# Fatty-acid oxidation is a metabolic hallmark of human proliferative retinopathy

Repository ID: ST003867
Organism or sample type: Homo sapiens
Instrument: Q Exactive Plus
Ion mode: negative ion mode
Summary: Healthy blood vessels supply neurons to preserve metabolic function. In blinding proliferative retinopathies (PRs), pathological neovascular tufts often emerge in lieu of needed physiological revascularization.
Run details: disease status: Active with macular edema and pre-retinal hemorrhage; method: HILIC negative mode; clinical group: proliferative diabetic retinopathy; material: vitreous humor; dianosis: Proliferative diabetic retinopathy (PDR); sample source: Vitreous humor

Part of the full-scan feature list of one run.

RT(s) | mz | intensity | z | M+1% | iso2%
454 | 76.970 | 1.8e6 | - | - | -
458 | 94.981 | 7.2e6 | - | - | -
463 | 94.981 | 8.1e6 | - | - | -
463 | 89.024 | 1.7e6 | - | - | -
463 | 175.043 | 2.4e7 | - | - | -
466 | 96.960 | 8.0e6 | - | - | -
466 | 94.981 | 7.2e6 | - | - | -
467 | 96.960 | 1.2e7 | - | - | -
467 | 76.970 | 1.8e6 | - | - | -
467 | 171.066 | 1.7e6 | 1 | 9 | -
467 | 96.960 | 1.5e7 | - | - | -
468 | 88.988 | 2.2e6 | 1 | 3 | -
468 | 76.970 | 1.9e6 | - | - | -
468 | 94.981 | 7.9e6 | - | - | -
468 | 154.947 | 6.1e6 | - | - | -
472 | 94.981 | 7.6e6 | - | - | -
476 | 94.981 | 6.3e6 | - | - | -
477 | 76.970 | 1.8e6 | - | - | -
478 | 175.043 | 2.2e7 | - | - | -
478 | 94.981 | 8.0e6 | - | - | -
480 | 94.981 | 7.6e6 | - | - | -
480 | 76.970 | 1.7e6 | - | - | -
483 | 94.981 | 8.1e6 | - | - | -
485 | 94.981 | 7.4e6 | - | - | -
489 | 94.981 | 8.2e6 | - | - | -
490 | 94.981 | 7.8e6 | - | - | -
492 | 165.019 | 4.9e6 | 1 | 10 | -
492 | 121.030 | 2.3e6 | 1 | 7 | -
493 | 94.981 | 7.7e6 | - | - | -
496 | 94.981 | 8.5e6 | - | - | -
496 | 76.970 | 1.9e6 | - | - | -
500 | 76.970 | 1.8e6 | - | - | -
500 | 94.981 | 7.9e6 | - | - | -
500 | 76.970 | 1.7e6 | - | - | -
505 | 471.159 | 1.3e7 | 1 | 24 | -
506 | 94.981 | 8.5e6 | - | - | -
506 | 76.970 | 2.0e6 | - | - | -
507 | 155.002 | 2.8e6 | - | - | -
509 | 94.981 | 7.7e6 | - | - | -
511 | 96.969 | 2.1e6 | - | - | -
513 | 94.981 | 8.7e6 | - | - | -
513 | 96.970 | 4.2e6 | - | - | -
513 | 76.970 | 1.9e6 | - | - | -
515 | 94.981 | 8.3e6 | - | - | -
521 | 94.981 | 8.8e6 | - | - | -
522 | 76.970 | 1.8e6 | - | - | -
523 | 154.947 | 7.1e6 | - | - | -
523 | 76.970 | 1.8e6 | - | - | -
524 | 94.981 | 8.2e6 | - | - | -
525 | 141.017 | 7.9e6 | - | - | -
527 | 94.981 | 9.0e6 | - | - | -
527 | 76.970 | 2.0e6 | - | - | -
532 | 232.979 | 1.8e6 | - | - | -
533 | 76.970 | 1.9e6 | - | - | -
533 | 172.958 | 4.6e7 | 1 | 0 | 7
533 | 94.981 | 9.2e6 | - | - | -
533 | 173.958 | 4.7e6 | - | - | -
533 | 76.970 | 2.0e6 | - | - | -
534 | 94.981 | 8.3e6 | - | - | -
534 | 232.925 | 7.6e6 | - | - | -
535 | 154.947 | 7.4e6 | - | - | -
536 | 116.929 | 1.9e6 | - | - | -
537 | 94.981 | 8.7e6 | - | - | -
537 | 194.906 | 2.7e6 | - | - | -
541 | 85.029 | 3.2e6 | - | - | -
541 | 141.017 | 5.9e6 | - | - | -
541 | 85.029 | 3.0e6 | - | - | -
542 | 87.009 | 8.6e6 | - | - | -
542 | 129.019 | 7.5e6 | - | - | -
542 | 191.032 | 2.1e6 | - | - | -
542 | 191.029 | 4.3e6 | - | - | -
543 | 85.029 | 3.4e6 | - | - | -
543 | 87.009 | 8.8e6 | - | - | -
543 | 191.008 | 1.8e6 | - | - | -
544 | 192.023 | 4.3e7 | 1 | 20 | -
544 | 141.017 | 5.4e6 | - | - | -
544 | 94.981 | 4.4e6 | - | - | -
544 | 85.029 | 3.8e6 | - | - | -
544 | 129.019 | 7.6e6 | - | - | -
544 | 191.011 | 4.5e6 | - | - | -
544 | 112.012 | 3.9e6 | - | - | -
547 | 173.009 | 1.2e7 | - | - | -
547 | 87.009 | 9.3e6 | 1 | 4 | -
547 | 112.012 | 3.9e6 | - | - | -
548 | 129.019 | 7.4e6 | - | - | -
550 | 85.029 | 3.1e6 | - | - | -
551 | 217.003 | 1.9e7 | 1 | 8 | 2
551 | 85.029 | 3.3e6 | - | - | -
552 | 191.020 | 6.3e8 | - | - | -
552 | 111.009 | 7.0e7 | - | - | -
552 | 129.019 | 7.5e6 | - | - | -
552 | 141.017 | 4.9e6 | - | - | -
552 | 288.988 | 3.7e6 | 1 | 11 | -
553 | 85.029 | 3.4e6 | - | - | -
553 | 112.012 | 3.4e6 | - | - | -
553 | 191.012 | 4.7e6 | 1 | 7 | -
554 | 85.029 | 3.6e6 | - | - | -
554 | 94.981 | 4.0e6 | - | - | -
554 | 112.012 | 3.6e6 | - | - | -
555 | 141.017 | 4.8e6 | - | - | -
555 | 129.019 | 7.9e6 | 1 | 7 | -
556 | 87.009 | 9.7e6 | - | - | -
557 | 112.012 | 3.7e6 | - | - | -
558 | 141.017 | 4.4e6 | - | - | -
558 | 85.029 | 3.6e6 | - | - | -
558 | 94.981 | 4.1e6 | - | - | -
559 | 111.009 | 6.5e7 | - | - | -
560 | 85.029 | 3.7e6 | - | - | -
561 | 129.020 | 6.2e6 | - | - | -
561 | 191.012 | 4.2e6 | - | - | -
561 | 129.019 | 7.4e6 | - | - | -
561 | 87.009 | 8.2e6 | - | - | -
562 | 191.011 | 4.3e6 | - | - | -
563 | 94.981 | 4.8e6 | - | - | -
563 | 112.012 | 3.7e6 | - | - | -
564 | 85.029 | 3.4e6 | - | - | -
565 | 191.013 | 3.7e6 | - | - | -
567 | 129.019 | 7.3e6 | - | - | -
567 | 141.017 | 5.3e6 | - | - | -
567 | 85.029 | 3.5e6 | - | - | -
567 | 87.009 | 8.8e6 | - | - | -
569 | 129.019 | 5.8e6 | - | - | -
569 | 87.009 | 7.2e6 | - | - | -
571 | 141.017 | 5.0e6 | - | - | -
571 | 154.947 | 2.5e6 | - | - | -
572 | 129.019 | 4.9e6 | - | - | -
573 | 154.947 | 4.2e6 | - | - | -
574 | 129.019 | 3.7e6 | - | - | -
576 | 154.947 | 6.3e6 | - | - | -
576 | 141.017 | 5.2e6 | - | - | -
577 | 94.981 | 8.8e6 | - | - | -
577 | 129.019 | 1.8e6 | - | - | -
578 | 94.981 | 9.4e6 | - | - | -
579 | 141.017 | 5.4e6 | - | - | -
579 | 94.981 | 9.6e6 | - | - | -
584 | 76.970 | 2.1e6 | - | - | -
584 | 94.981 | 9.0e6 | - | - | -
586 | 175.043 | 1.5e7 | - | - | -
589 | 94.981 | 9.1e6 | - | - | -
589 | 76.970 | 2.0e6 | - | - | -
591 | 111.009 | 2.4e6 | - | - | -
591 | 129.019 | 4.5e6 | 1 | 6 | 1
592 | 173.009 | 5.0e6 | - | - | -
592 | 94.981 | 8.9e6 | - | - | -
593 | 85.029 | 2.1e6 | - | - | -
593 | 76.970 | 2.0e6 | - | - | -
595 | 76.970 | 1.8e6 | - | - | -
596 | 94.981 | 9.2e6 | - | - | -
597 | 310.036 | 2.6e6 | 1 | 17 | 2
599 | 94.981 | 9.3e6 | - | - | -
599 | 141.017 | 4.8e6 | - | - | -
600 | 76.970 | 2.0e6 | - | - | -
602 | 175.043 | 1.4e7 | - | - | -
602 | 141.017 | 4.9e6 | - | - | -
603 | 94.981 | 1.0e7 | - | - | -
605 | 94.981 | 8.7e6 | - | - | -
607 | 94.981 | 9.0e6 | - | - | -
607 | 76.970 | 1.8e6 | - | - | -
608 | 141.017 | 4.7e6 | - | - | -
609 | 94.981 | 9.4e6 | - | - | -
609 | 154.947 | 9.2e6 | - | - | -
610 | 94.981 | 9.6e6 | - | - | -
612 | 76.970 | 2.0e6 | - | - | -
615 | 76.970 | 1.9e6 | - | - | -
617 | 94.981 | 9.5e6 | - | - | -
618 | 173.958 | 6.4e6 | - | - | -
618 | 76.970 | 1.8e6 | - | - | -
619 | 94.981 | 9.0e6 | - | - | -
621 | 94.981 | 8.8e6 | - | - | -
622 | 141.017 | 4.1e6 | - | - | -
625 | 154.947 | 9.0e6 | 1 | 0 | -
625 | 76.970 | 1.7e6 | - | - | -
625 | 94.981 | 8.7e6 | - | - | -
629 | 94.981 | 8.5e6 | - | - | -
629 | 141.017 | 3.9e6 | 1 | 5 | -
630 | 141.017 | 3.9e6 | 1 | 5 | -
633 | 94.981 | 8.1e6 | - | - | -
636 | 94.981 | 8.0e6 | - | - | -
636 | 141.017 | 3.9e6 | - | - | -
641 | 94.981 | 8.4e6 | - | - | -
641 | 172.958 | 6.4e7 | - | - | -
641 | 343.046 | 4.7e6 | 1 | 19 | 3
642 | 94.981 | 6.9e6 | - | - | -
643 | 94.981 | 7.5e6 | - | - | -
645 | 94.981 | 7.4e6 | - | - | -
646 | 94.981 | 7.6e6 | - | - | -
649 | 141.017 | 3.6e6 | - | - | -
649 | 94.981 | 7.9e6 | - | - | -
652 | 174.955 | 4.3e6 | - | - | -
653 | 94.981 | 7.7e6 | - | - | -
653 | 141.017 | 3.4e6 | - | - | -
654 | 141.017 | 3.3e6 | - | - | -
655 | 175.043 | 1.0e7 | - | - | -
655 | 232.979 | 2.7e6 | - | - | -
660 | 94.981 | 8.5e6 | - | - | -
660 | 141.017 | 3.5e6 | - | - | -
667 | 94.981 | 8.1e6 | - | - | -
667 | 175.043 | 9.6e6 | - | - | -
667 | 141.017 | 3.3e6 | - | - | -
670 | 94.981 | 8.1e6 | - | - | -
